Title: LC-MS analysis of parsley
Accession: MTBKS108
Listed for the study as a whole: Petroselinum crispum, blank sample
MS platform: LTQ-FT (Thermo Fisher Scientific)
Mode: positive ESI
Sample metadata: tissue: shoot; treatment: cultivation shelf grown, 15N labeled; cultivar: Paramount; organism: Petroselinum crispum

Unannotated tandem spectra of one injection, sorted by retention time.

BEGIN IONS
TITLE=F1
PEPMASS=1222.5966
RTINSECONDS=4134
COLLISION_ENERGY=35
451.051 5
557.288 8
666.203 4
667.079 5
746.063 8
766.247 15
778.123 36
868.077 7
878.141 31
879.120 6
890.074 4
970.391 9
978.479 25
979.101 8
990.229 71
991.205 4
1019.255 5
1045.433 5
1056.508 15
1070.084 6
1071.060 7
1090.188 100
1091.166 32
1132.174 9
1133.791 4
1166.721 9
1194.313 12
1204.528 4
END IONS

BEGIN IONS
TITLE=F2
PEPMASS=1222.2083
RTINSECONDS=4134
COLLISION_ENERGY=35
433.874 3
562.119 3
666.161 5
667.112 3
678.296 4
717.262 2
766.414 3
778.151 3
819.483 4
858.228 4
878.130 12
878.971 11
890.061 9
921.781 2
965.509 2
978.046 13
990.043 46
990.913 3
1025.077 3
1044.555 3
1073.955 2
1079.039 3
1090.161 100
1091.121 24
1108.193 9
1149.594 10
1177.623 4
1190.065 3
END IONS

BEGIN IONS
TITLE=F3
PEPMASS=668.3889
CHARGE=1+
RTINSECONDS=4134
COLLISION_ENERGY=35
288.095 17
312.088 13
327.092 16
348.855 12
387.101 18
417.178 17
439.490 20
471.185 14
478.693 44
520.040 31
526.414 14
532.283 12
534.102 11
535.396 21
548.593 14
571.481 16
581.594 21
582.209 20
598.847 21
604.526 16
605.742 12
609.837 17
624.769 11
633.369 15
636.559 17
649.692 41
650.385 100
651.344 14
END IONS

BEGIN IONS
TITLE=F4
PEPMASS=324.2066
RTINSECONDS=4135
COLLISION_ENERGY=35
212.164 3
268.160 100
END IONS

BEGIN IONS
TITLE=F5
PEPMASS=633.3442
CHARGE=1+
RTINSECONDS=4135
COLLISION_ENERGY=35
309.373 73
325.224 15
337.356 13
343.346 24
351.377 14
361.256 21
379.350 14
393.290 25
399.368 23
405.678 16
417.489 41
435.290 76
436.473 17
452.760 31
453.424 100
471.209 23
495.395 18
509.521 17
510.446 21
579.460 51
580.395 28
586.782 13
589.351 32
600.355 19
601.488 58
609.817 20
614.643 51
615.390 83
END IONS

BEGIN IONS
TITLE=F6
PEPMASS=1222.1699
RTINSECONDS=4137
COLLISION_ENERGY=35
400.986 2
443.358 5
571.332 5
647.175 3
666.046 3
745.928 3
754.219 4
758.125 2
767.166 4
768.274 3
778.036 9
846.298 8
878.204 7
879.150 7
889.491 3
890.146 11
916.784 2
969.790 5
978.223 11
979.077 7
990.235 49
991.256 7
1070.294 5
1090.096 100
1091.317 8
1123.347 3
1178.114 2
1203.617 8
END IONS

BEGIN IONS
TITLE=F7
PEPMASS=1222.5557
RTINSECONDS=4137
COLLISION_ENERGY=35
554.187 4
654.959 3
656.164 3
666.277 4
672.595 2
736.388 2
778.183 13
866.110 6
877.947 17
878.569 4
879.260 4
880.484 2
890.110 7
943.467 2
965.652 6
970.223 3
978.084 22
979.500 11
990.154 33
1028.510 7
1044.505 6
1069.897 8
1087.433 2
1090.186 100
1091.195 13
1157.119 3
1160.083 2
1203.642 4
END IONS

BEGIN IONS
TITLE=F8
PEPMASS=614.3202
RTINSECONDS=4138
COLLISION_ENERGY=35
210.979 8
283.130 15
326.386 11
340.984 12
374.953 13
446.371 9
470.078 8
480.426 12
506.383 15
519.717 9
533.497 55
534.881 10
536.478 11
542.580 11
548.891 19
553.582 43
559.676 10
569.483 21
577.653 29
582.081 23
583.463 11
591.002 17
595.694 100
596.477 21
597.463 21
599.519 20
605.204 17
605.936 16
END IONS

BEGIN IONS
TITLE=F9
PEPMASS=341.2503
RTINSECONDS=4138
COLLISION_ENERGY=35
107.037 1
108.958 2
120.976 2
122.980 1
135.043 3
147.073 3
149.068 2
161.004 1
172.956 1
175.064 1
177.057 1
186.931 1
189.207 1
217.141 2
223.269 1
231.103 2
245.287 2
271.195 1
283.023 1
295.218 1
299.330 1
305.260 4
323.233 100
324.272 1
END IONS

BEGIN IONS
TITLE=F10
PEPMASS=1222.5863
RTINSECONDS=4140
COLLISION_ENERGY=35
437.162 3
523.142 2
566.051 3
634.161 4
666.065 8
751.393 7
766.151 2
782.873 3
844.037 6
877.951 35
879.072 5
887.284 3
890.185 22
902.766 4
918.476 2
948.160 6
970.159 5
978.237 23
979.337 4
990.221 69
991.185 15
1061.922 7
1090.182 100
1091.205 28
1092.088 7
1107.907 5
1134.803 8
1166.892 5
END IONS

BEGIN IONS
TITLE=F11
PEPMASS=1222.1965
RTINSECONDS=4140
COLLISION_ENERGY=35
573.919 2
678.280 4
766.304 3
778.334 13
818.371 3
857.894 4
865.721 6
878.004 16
879.069 5
889.813 22
890.487 4
891.121 4
894.656 7
937.815 5
949.860 3
971.112 8
978.049 18
979.093 21
990.163 37
991.269 6
1044.535 2
1090.072 100
1090.933 21
1092.094 4
1125.138 4
1128.783 5
1203.206 7
1203.941 2
END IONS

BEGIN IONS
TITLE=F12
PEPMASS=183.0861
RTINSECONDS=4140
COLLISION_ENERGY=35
68.978 4
99.040 3
110.979 4
129.015 12
141.917 9
146.956 62
164.992 100
END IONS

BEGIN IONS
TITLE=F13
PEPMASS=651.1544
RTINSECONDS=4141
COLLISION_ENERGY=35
271.076 100
403.211 3
433.252 5
475.236 4
519.242 60
565.179 6
632.298 2
633.283 3
END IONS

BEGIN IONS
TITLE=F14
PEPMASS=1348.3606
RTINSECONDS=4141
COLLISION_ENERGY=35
383.343 26
616.163 11
645.637 51
843.490 27
1013.672 48
1042.865 100
1113.953 56
1128.522 37
1138.681 77
1206.795 44
1208.149 43
1214.948 41
1231.594 19
1283.551 24
1303.725 43
END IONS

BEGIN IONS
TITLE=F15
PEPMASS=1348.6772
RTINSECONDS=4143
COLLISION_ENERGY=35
477.386 26
629.316 28
1017.097 55
1044.220 47
1132.805 42
1177.416 33
1185.154 34
1192.391 53
1198.775 40
1247.041 11
1254.937 57
1259.043 40
1262.546 100
END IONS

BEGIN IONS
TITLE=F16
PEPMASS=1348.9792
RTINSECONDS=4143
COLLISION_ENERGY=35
431.361 9
454.511 8
494.897 10
745.531 43
827.881 13
997.368 13
1036.767 36
1089.720 41
1117.845 52
1139.213 56
1161.253 16
1188.883 10
1241.627 5
1255.970 17
1257.560 30
1302.382 22
1310.295 100
1325.041 14
1331.045 40
END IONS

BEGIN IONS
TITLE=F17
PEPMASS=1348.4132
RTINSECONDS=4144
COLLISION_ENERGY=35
501.602 16
515.454 29
748.593 33
1083.323 100
1089.401 99
1135.943 28
1158.827 54
1216.850 31
1220.707 38
1272.457 30
1299.949 64
END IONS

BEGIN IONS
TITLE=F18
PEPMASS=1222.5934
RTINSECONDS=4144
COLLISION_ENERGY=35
457.250 3
513.230 4
572.489 7
701.938 6
766.216 4
767.290 5
778.095 10
779.279 3
852.025 6
867.222 4
878.155 27
889.910 7
890.514 7
891.206 4
909.930 5
978.050 25
979.288 7
990.120 62
991.042 7
1038.205 3
1054.574 5
1090.130 100
1091.032 28
1152.465 17
1171.366 4
1176.711 5
1193.008 3
1206.912 16
END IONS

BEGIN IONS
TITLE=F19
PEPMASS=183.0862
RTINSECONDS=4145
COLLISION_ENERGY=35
68.964 4
99.030 3
111.057 3
123.061 1
128.988 12
141.885 8
146.966 69
164.947 100
END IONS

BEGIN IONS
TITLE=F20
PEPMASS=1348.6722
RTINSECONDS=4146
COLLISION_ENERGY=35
495.261 64
611.651 61
894.378 10
914.403 14
1086.820 30
1133.183 37
1134.573 8
1139.186 100
1156.551 52
1175.569 28
1234.593 43
1263.384 61
1276.816 15
1331.053 9
END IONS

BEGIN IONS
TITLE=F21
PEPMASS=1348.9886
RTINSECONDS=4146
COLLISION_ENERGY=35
495.145 24
533.121 71
597.243 16
598.390 10
611.815 60
658.648 22
776.135 13
813.252 21
855.345 11
959.159 47
1017.807 100
1056.880 33
1064.614 35
1077.845 16
1091.422 17
1121.906 18
1138.437 67
1143.451 37
1162.627 7
1197.415 15
1218.800 45
1248.667 6
1280.874 69
1316.855 38
1318.691 10
END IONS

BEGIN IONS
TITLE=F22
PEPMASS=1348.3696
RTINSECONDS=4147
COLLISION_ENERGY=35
439.880 71
1221.796 100
1330.008 43
END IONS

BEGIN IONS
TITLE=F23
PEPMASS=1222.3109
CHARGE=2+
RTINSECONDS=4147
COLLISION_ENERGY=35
542.957 3
658.939 3
667.103 6
766.194 16
767.316 7
767.973 3
769.385 3
778.272 17
779.291 6
866.906 12
878.126 17
879.299 10
890.253 12
959.254 3
970.166 5
977.981 18
979.148 9
989.921 19
990.820 22
1090.061 100
1091.172 11
1143.372 4
1185.783 9
1203.204 5
1203.959 6
1306.983 3
1474.948 6
1595.567 8
END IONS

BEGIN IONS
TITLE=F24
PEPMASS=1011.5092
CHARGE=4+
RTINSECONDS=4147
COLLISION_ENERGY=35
711.924 16
736.358 14
782.869 18
823.912 15
835.075 15
846.473 17
901.714 14
921.656 14
922.430 24
940.148 21
945.846 15
989.864 22
992.650 67
1076.728 17
1088.817 30
1090.141 23
1090.762 70
1091.823 28
1100.203 19
1109.767 14
1138.717 33
1175.630 17
1176.825 100
1226.331 66
1227.224 21
1276.890 17
1382.934 33
1384.027 18
END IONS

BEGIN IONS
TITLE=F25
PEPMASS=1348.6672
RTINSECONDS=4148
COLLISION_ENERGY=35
629.251 18
1036.241 100
1050.100 89
1234.282 26
1277.482 95
1303.592 13
1330.787 24
END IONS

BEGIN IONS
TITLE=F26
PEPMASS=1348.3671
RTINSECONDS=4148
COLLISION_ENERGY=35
550.595 100
1204.384 70
1261.635 53
1330.805 25
END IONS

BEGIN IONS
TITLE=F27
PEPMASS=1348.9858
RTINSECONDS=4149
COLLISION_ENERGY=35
494.973 46
585.616 31
611.511 50
709.701 35
713.509 22
729.417 21
759.616 70
799.600 33
823.424 31
863.740 40
1034.644 25
1083.356 100
1088.825 41
1090.172 32
1132.941 54
1140.013 44
1142.082 38
1150.533 34
1177.697 34
1206.650 35
1227.968 27
1253.979 23
1259.750 37
1277.055 27
1303.369 51
1304.669 37
1312.208 60
1332.128 36
END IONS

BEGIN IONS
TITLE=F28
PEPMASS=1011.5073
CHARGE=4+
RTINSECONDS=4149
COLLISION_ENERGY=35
495.204 35
701.057 27
707.184 47
764.671 22
804.635 18
833.408 33
873.634 51
881.356 18
910.555 19
931.293 21
954.051 37
974.949 52
979.843 38
985.980 33
992.666 65
993.327 89
996.195 41
997.797 36
1089.073 100
1090.222 99
1091.513 31
1140.639 23
1171.353 22
1176.757 96
1177.497 49
1226.050 57
1276.314 21
1383.956 34
END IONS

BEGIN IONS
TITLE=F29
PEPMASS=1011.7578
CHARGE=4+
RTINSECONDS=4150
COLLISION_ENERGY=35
541.953 14
603.790 15
765.865 14
777.132 28
871.186 17
905.368 12
931.312 30
932.027 14
945.543 20
983.617 12
993.239 16
994.016 21
995.428 21
1088.600 31
1089.525 44
1090.448 22
1091.556 61
1138.474 15
1140.286 21
1141.110 19
1176.811 100
1177.682 55
1226.480 43
1227.210 19
1227.885 30
1259.474 22
1382.845 22
1383.528 13
END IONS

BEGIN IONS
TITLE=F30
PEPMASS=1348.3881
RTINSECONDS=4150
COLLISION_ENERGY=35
408.237 34
494.963 28
620.057 100
630.087 33
778.138 87
1141.850 24
1233.765 10
1320.621 20
END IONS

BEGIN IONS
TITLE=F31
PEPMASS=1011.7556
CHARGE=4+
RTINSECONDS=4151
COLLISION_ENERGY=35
668.406 10
777.313 10
800.444 13
804.114 11
872.990 15
881.991 8
921.118 13
922.147 14
922.944 9
931.422 12
975.613 11
993.539 21
994.735 8
997.296 12
1089.133 34
1089.823 23
1091.113 58
1091.848 44
1138.621 49
1140.235 8
1141.612 31
1176.586 14
1177.611 100
1198.429 9
1227.073 18
1227.721 25
1350.691 12
1383.944 12
END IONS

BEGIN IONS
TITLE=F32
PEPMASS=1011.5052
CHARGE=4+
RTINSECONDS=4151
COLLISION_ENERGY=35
495.268 25
511.094 23
638.647 27
660.586 25
784.944 27
828.411 28
863.965 29
877.897 23
879.742 44
880.651 22
923.092 43
939.138 19
948.230 23
950.649 25
970.405 19
975.350 22
993.034 88
1085.575 46
1089.593 100
1090.682 51
1138.473 18
1140.256 81
1176.947 57
1197.492 42
1228.756 29
1231.917 45
1382.767 29
1383.860 26
END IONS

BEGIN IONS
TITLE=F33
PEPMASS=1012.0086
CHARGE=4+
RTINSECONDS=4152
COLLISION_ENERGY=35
347.016 9
495.445 12
629.357 9
777.234 25
786.551 10
872.800 11
881.406 11
922.921 45
931.109 11
967.596 7
993.210 8
994.538 12
1018.306 8
1089.393 33
1090.490 32
1091.438 37
1092.230 26
1138.633 34
1140.829 34
1141.821 31
1160.525 8
1177.612 100
1178.844 9
1226.432 18
1227.137 90
1228.083 53
1259.652 10
1382.947 14
END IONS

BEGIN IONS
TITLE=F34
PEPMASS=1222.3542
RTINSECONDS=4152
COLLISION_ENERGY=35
500.455 2
553.932 3
633.543 4
754.808 3
778.242 28
778.865 3
786.351 2
858.083 12
862.316 4
878.083 22
879.271 4
884.334 12
890.233 19
966.128 6
978.307 20
979.286 10
979.913 4
986.061 3
990.232 44
991.143 15
1013.733 12
1035.483 12
1070.029 13
1090.126 100
1091.117 32
1132.354 3
1160.352 6
1188.476 5
END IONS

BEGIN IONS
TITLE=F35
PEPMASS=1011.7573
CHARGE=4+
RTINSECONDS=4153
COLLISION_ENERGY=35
445.428 23
777.406 23
912.665 24
921.837 22
922.554 70
923.552 23
930.744 48
996.122 32
998.984 27
1089.105 52
1089.858 48
1091.124 62
1091.830 76
1098.876 26
1138.157 86
1141.515 100
1160.475 23
1176.751 66
1177.506 71
1197.663 23
1226.410 48
1227.143 48
1228.099 30
1229.088 30
1258.609 23
1382.703 57
1383.840 32
1461.695 24
END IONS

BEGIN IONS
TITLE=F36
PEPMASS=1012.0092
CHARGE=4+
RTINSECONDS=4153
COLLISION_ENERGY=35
513.222 14
629.983 18
696.870 15
777.298 11
786.865 14
795.475 20
875.021 12
922.978 41
931.200 13
932.098 12
993.488 38
1088.648 11
1089.887 52
1090.966 52
1091.953 42
1138.558 21
1139.201 23
1141.730 57
1142.395 13
1177.497 100
1178.390 27
1198.223 21
1199.156 13
1227.074 62
1227.773 28
1260.635 12
1383.339 21
1384.034 15
END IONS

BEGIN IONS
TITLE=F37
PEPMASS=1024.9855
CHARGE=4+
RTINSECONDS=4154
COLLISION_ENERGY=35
813.324 22
867.864 51
907.198 29
908.347 51
922.711 19
923.411 19
957.164 22
958.328 73
959.251 35
986.555 37
990.919 42
995.129 40
1004.899 24
1009.124 60
1090.448 29
1091.513 90
1092.223 25
1141.307 59
1142.234 22
1195.943 21
1219.253 25
1226.864 56
1227.913 72
1228.749 26
1253.763 20
1382.639 18
1383.648 100
1384.559 29
END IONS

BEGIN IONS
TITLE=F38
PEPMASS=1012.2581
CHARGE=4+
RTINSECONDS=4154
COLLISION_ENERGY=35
494.965 10
777.193 24
778.272 12
786.596 20
795.461 12
871.883 13
922.680 57
923.376 24
931.657 22
994.276 14
1089.473 42
1090.156 48
1091.558 100
1092.315 32
1139.094 39
1141.581 27
1142.400 35
1177.687 97
1178.757 17
1198.287 21
1199.197 17
1226.553 23
1227.405 96
1228.317 22
1277.705 18
1383.563 14
1384.221 31
1385.117 11
END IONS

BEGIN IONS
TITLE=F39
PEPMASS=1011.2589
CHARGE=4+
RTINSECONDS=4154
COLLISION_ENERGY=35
301.359 25
659.545 27
672.539 20
696.803 90
715.923 27
769.246 30
776.326 56
843.438 89
849.004 64
859.444 24
865.656 44
874.051 18
913.552 54
960.836 31
976.504 47
988.520 90
992.569 39
993.285 88
993.935 68
1001.893 69
1138.169 42
1140.593 60
1177.974 35
1197.199 50
1226.179 100
1258.700 38
1424.323 33
1589.023 39
END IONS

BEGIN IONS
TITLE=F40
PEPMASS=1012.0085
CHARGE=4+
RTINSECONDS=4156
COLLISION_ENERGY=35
495.262 15
513.146 10
611.721 10
777.059 20
777.838 11
922.288 48
923.255 12
931.349 10
932.043 10
1045.495 10
1085.483 11
1089.342 55
1090.298 11
1091.097 54
1091.964 60
1138.608 13
1139.319 21
1140.676 34
1141.620 56
1176.907 22
1177.640 100
1179.041 14
1198.166 14
1227.041 73
1228.122 29
1232.908 9
1383.340 24
1384.087 16
END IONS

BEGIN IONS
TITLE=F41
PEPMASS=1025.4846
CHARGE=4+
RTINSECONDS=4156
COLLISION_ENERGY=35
813.632 23
868.240 39
907.713 28
908.418 27
909.184 24
923.236 45
958.373 58
959.288 33
979.677 18
991.488 26
995.584 38
1004.899 21
1009.188 35
1010.002 24
1091.089 41
1091.894 79
1092.946 23
1118.068 20
1141.717 63
1142.606 24
1198.569 23
1219.324 19
1226.952 19
1227.928 100
1277.951 20
1383.307 48
1384.066 50
1384.952 24
END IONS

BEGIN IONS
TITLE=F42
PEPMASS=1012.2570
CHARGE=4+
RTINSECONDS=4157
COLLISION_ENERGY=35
495.334 10
513.183 9
630.127 9
777.234 14
778.374 12
795.169 7
882.055 9
922.567 30
923.425 29
931.337 21
994.528 27
1089.877 72
1091.399 69
1092.445 50
1139.286 39
1140.985 27
1141.887 48
1142.787 8
1177.230 27
1177.931 100
1179.051 10
1199.051 25
1226.917 30
1227.738 80
1228.775 25
1383.582 16
1384.196 17
1384.871 7
END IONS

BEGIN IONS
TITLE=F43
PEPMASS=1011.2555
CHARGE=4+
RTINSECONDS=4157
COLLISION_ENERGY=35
501.631 15
557.077 17
599.340 20
626.717 13
639.701 17
669.845 19
795.317 14
861.224 32
923.144 17
930.771 47
955.380 19
969.840 13
972.695 15
975.751 16
992.504 13
993.354 46
1088.863 64
1090.483 33
1091.415 15
1140.956 32
1176.397 100
1177.242 14
1179.319 13
1225.822 78
1226.641 27
1382.581 42
1392.404 16
1488.933 18
END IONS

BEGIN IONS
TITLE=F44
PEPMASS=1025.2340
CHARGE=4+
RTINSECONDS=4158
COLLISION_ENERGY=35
813.570 25
822.361 29
851.329 31
867.664 36
907.625 38
908.388 49
909.315 32
922.586 25
957.692 39
958.523 52
959.239 59
990.620 55
991.500 40
995.616 67
1009.087 75
1091.095 72
1092.035 100
1141.039 45
1141.838 100
1218.858 24
1219.772 38
1227.063 55
1227.674 80
1228.505 63
1277.481 38
1383.575 86
1384.418 64
1410.766 34
END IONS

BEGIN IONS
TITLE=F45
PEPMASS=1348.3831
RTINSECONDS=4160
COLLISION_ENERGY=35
461.220 24
486.433 22
489.129 16
501.299 40
611.463 27
782.540 32
1009.513 39
1105.494 100
1141.584 35
1142.350 44
1179.235 41
1287.477 60
END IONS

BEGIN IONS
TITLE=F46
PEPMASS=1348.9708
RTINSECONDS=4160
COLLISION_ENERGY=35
495.054 17
599.687 19
628.541 53
637.421 21
647.502 30
649.301 18
749.291 42
759.557 23
896.685 20
945.540 17
973.315 20
1062.468 35
1063.490 27
1083.445 100
1090.388 66
1133.281 34
1139.172 92
1198.862 33
1221.674 40
1227.926 77
1254.323 16
1276.917 24
1306.597 35
1313.036 22
1321.291 40
1324.943 20
1328.386 39
1330.016 59
END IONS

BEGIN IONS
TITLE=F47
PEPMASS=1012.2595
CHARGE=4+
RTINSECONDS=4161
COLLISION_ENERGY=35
495.113 16
629.228 9
777.200 18
872.941 15
922.331 21
923.229 34
931.425 22
932.667 12
956.428 10
958.246 9
994.295 13
998.457 9
1089.392 11
1090.016 67
1091.665 100
1092.676 35
1138.975 22
1141.535 24
1142.147 24
1177.901 88
1178.847 16
1198.686 23
1226.906 19
1227.833 82
1228.665 16
1261.231 14
1277.484 12
1383.932 41
END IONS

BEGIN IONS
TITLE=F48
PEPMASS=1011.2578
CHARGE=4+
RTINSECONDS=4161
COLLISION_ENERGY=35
454.492 46
592.546 38
627.606 22
656.275 35
667.449 22
697.132 63
717.812 24
830.613 95
849.546 39
864.454 25
884.254 34
886.626 36
912.097 51
927.271 94
930.628 48
936.058 40
946.464 28
958.506 22
974.466 62
979.011 45
989.639 34
993.122 100
1092.911 34
1138.223 71
1139.835 26
1176.691 41
1226.281 66
1382.823 38
END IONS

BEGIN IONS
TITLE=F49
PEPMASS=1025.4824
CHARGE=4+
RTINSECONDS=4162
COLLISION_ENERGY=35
813.472 32
822.621 28
907.570 35
908.717 50
922.833 38
958.063 37
958.822 71
959.769 24
990.938 45
995.986 59
998.509 24
1008.591 38
1009.618 46
1090.217 31
1091.514 92
1092.382 60
1142.018 100
1195.767 39
1219.765 23
1227.002 39
1227.708 64
1228.335 64
1228.984 28
1356.363 22
1383.257 27
1384.158 72
1384.905 28
1411.107 26
END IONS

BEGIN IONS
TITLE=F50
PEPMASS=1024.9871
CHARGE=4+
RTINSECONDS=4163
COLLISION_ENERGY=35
813.573 36
821.933 43
850.744 23
851.714 25
867.740 60
907.995 41
908.955 41
922.829 32
957.977 45
958.731 47
959.720 25
990.193 27
990.802 26
995.533 63
1008.683 54
1009.519 28
1091.222 45
1091.881 100
1117.544 35
1141.353 60
1142.308 29
1226.521 45
1227.494 85
1228.314 43
1277.680 33
1382.900 23
1383.649 85
1384.428 31
END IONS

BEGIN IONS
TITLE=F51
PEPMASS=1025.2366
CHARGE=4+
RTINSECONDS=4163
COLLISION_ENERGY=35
813.164 16
822.622 28
851.414 16
867.838 33
898.853 18
906.970 16
908.265 34
908.919 17
922.356 18
923.068 28
949.547 16
958.419 68
959.409 26
991.415 44
995.565 30
1009.555 53
1091.426 100
1092.284 60
1117.332 22
1140.857 17
1141.825 81
1198.532 23
1226.733 23
1227.785 81
1228.874 25
1382.773 28
1383.550 28
1384.311 57
END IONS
